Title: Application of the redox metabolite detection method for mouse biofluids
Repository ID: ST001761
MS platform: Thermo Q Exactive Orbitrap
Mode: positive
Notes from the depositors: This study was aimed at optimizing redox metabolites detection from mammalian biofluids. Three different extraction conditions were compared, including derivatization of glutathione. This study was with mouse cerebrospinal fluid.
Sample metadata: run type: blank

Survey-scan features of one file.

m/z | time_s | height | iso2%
518.432 | 246 | 9.7e4 | -
171.113 | 249 | 1.3e7 | -
74.096 | 249 | 6.6e6 | -
489.398 | 249 | 1.8e5 | -
545.461 | 251 | 4.5e5 | -
492.405 | 251 | 2.4e5 | -
338.341 | 251 | 7.7e4 | -
327.252 | 255 | 9.1e4 | -
465.377 | 258 | 1.2e5 | -
656.582 | 263 | 1.0e5 | -
171.113 | 264 | 1.0e7 | -
74.096 | 264 | 6.2e6 | -
874.784 | 266 | 8.9e4 | -
212.105 | 271 | 1.8e5 | -
212.091 | 272 | 5.3e5 | -
391.284 | 272 | 4.6e5 | -
573.492 | 272 | 1.9e5 | -
904.831 | 272 | 1.5e5 | -
437.345 | 272 | 1.3e5 | -
212.081 | 272 | 9.9e4 | -
519.295 | 272 | 8.0e4 | -
488.394 | 274 | 5.8e5 | -
902.816 | 274 | 1.9e5 | -
878.814 | 274 | 9.4e4 | -
431.384 | 274 | 8.2e4 | -
74.096 | 275 | 4.6e6 | -
447.347 | 275 | 1.8e5 | -
464.373 | 277 | 3.2e5 | -
416.373 | 277 | 1.4e5 | -
850.784 | 277 | 1.1e5 | -
931.851 | 277 | 8.9e4 | -
684.612 | 277 | 8.1e4 | -
182.096 | 277 | 7.5e4 | -
74.096 | 278 | 5.0e6 | -
517.429 | 278 | 4.9e5 | -
353.120 | 278 | 2.4e5 | -
848.768 | 278 | 8.6e4 | -
877.804 | 280 | 8.8e4 | -
822.753 | 283 | 8.3e4 | -
436.342 | 286 | 4.2e5 | -
930.848 | 290 | 1.3e5 | -
876.800 | 293 | 1.5e5 | -
311.164 | 298 | 2.9e5 | -
300.289 | 298 | 2.2e5 | -
343.295 | 298 | 1.3e5 | -
288.253 | 298 | 9.7e4 | -
226.180 | 298 | 9.7e4 | -
297.058 | 299 | 8.8e4 | -
836.767 | 299 | 7.3e4 | -
74.096 | 304 | 4.3e6 | -
74.096 | 313 | 5.2e6 | -
146.980 | 314 | 2.4e5 | -
239.148 | 314 | 1.9e5 | -
144.982 | 316 | 5.2e5 | -
272.258 | 316 | 3.5e5 | -
195.123 | 316 | 3.3e5 | -
274.274 | 316 | 1.9e5 | -
388.342 | 326 | 7.3e4 | -
403.361 | 332 | 9.4e4 | -
171.105 | 340 | 8.5e4 | -
171.120 | 343 | 7.7e4 | -
212.106 | 344 | 2.3e5 | -
171.106 | 344 | 9.7e4 | -
206.139 | 344 | 9.3e4 | -
190.104 | 344 | 8.5e4 | -
171.113 | 346 | 1.2e7 | -
402.357 | 346 | 3.3e5 | -
247.166 | 347 | 1.4e5 | -
212.105 | 362 | 2.3e5 | -
212.080 | 364 | 1.2e5 | -
104.071 | 365 | 5.2e6 | -
121.040 | 368 | 2.5e5 | -
383.184 | 374 | 1.1e5 | -
194.084 | 382 | 8.4e6 | 5
252.137 | 382 | 1.2e5 | -
405.172 | 382 | 8.9e4 | -
328.321 | 382 | 7.4e4 | -
216.066 | 383 | 2.5e5 | -
104.071 | 388 | 6.1e6 | -
212.105 | 388 | 2.7e5 | -
427.154 | 389 | 1.6e5 | -
104.071 | 395 | 6.3e6 | -
212.012 | 395 | 1.1e5 | -
212.175 | 398 | 8.5e4 | -
135.102 | 400 | 7.7e5 | -
493.457 | 402 | 1.6e5 | -
432.280 | 402 | 9.4e4 | -
510.444 | 415 | 7.4e4 | -
212.106 | 417 | 3.8e5 | -
520.333 | 417 | 1.3e5 | -
476.306 | 417 | 1.2e5 | -
241.128 | 417 | 9.0e4 | -
506.469 | 417 | 8.6e4 | -
608.384 | 417 | 8.5e4 | -
239.139 | 418 | 1.6e6 | -
284.196 | 418 | 8.6e5 | -
241.154 | 418 | 2.0e5 | -
183.149 | 418 | 1.9e5 | -
342.202 | 418 | 1.8e5 | -
168.069 | 418 | 1.5e5 | -
